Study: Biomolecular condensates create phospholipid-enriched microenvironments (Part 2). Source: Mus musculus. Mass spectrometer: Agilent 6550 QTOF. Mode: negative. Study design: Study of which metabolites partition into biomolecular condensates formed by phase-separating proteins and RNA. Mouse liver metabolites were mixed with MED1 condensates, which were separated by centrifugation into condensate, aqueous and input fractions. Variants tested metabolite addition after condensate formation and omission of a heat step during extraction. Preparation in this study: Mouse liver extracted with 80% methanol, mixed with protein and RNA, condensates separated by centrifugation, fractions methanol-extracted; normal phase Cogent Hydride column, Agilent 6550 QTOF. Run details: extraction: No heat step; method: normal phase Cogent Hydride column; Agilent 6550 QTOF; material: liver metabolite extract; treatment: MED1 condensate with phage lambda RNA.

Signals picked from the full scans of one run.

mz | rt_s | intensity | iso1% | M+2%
292.946 | 294 | 8.1e4 | - | -
232.925 | 295 | 4.9e5 | - | -
125.001 | 311 | 1.6e5 | - | -
168.015 | 313 | 4.9e4 | - | -
286.061 | 314 | 8.8e6 | 9 | 4
578.152 | 314 | 1.4e6 | 21 | 9
166.019 | 314 | 9.2e5 | - | -
573.128 | 314 | 2.3e5 | 20 | 14
860.194 | 314 | 5.1e4 | - | -
123.044 | 323 | 2.8e5 | - | -
145.540 | 323 | 1.7e5 | - | -
145.039 | 324 | 1.7e6 | 2 | -
605.156 | 326 | 5.1e4 | - | -
115.921 | 329 | 1.7e5 | - | -
130.945 | 329 | 1.1e5 | - | -
289.284 | 330 | 5.9e4 | - | -
100.934 | 332 | 7.6e4 | - | -
289.279 | 337 | 5.8e4 | - | -
621.130 | 360 | 9.9e4 | - | -
289.288 | 366 | 6.1e4 | - | -
170.991 | 367 | 5.4e4 | - | -
144.995 | 372 | 5.0e4 | - | -
152.987 | 392 | 4.0e5 | - | -
138.985 | 393 | 1.0e5 | - | -
716.523 | 393 | 5.1e4 | - | -
124.008 | 398 | 9.6e5 | 3 | 5
416.099 | 399 | 6.2e5 | 17 | 7
791.142 | 399 | 9.6e4 | - | -
249.022 | 399 | 7.2e4 | - | -
916.156 | 399 | 7.0e4 | - | -
666.127 | 399 | 5.6e4 | - | -
152.987 | 411 | 2.1e5 | - | -
289.289 | 419 | 7.0e4 | - | -
537.134 | 424 | 2.8e5 | 18 | -
245.044 | 424 | 1.3e5 | - | -
305.045 | 424 | 7.3e4 | - | -
135.030 | 425 | 1.0e5 | - | -
405.028 | 435 | 6.3e4 | - | -
112.938 | 436 | 1.2e5 | - | -
286.061 | 446 | 7.8e4 | - | -
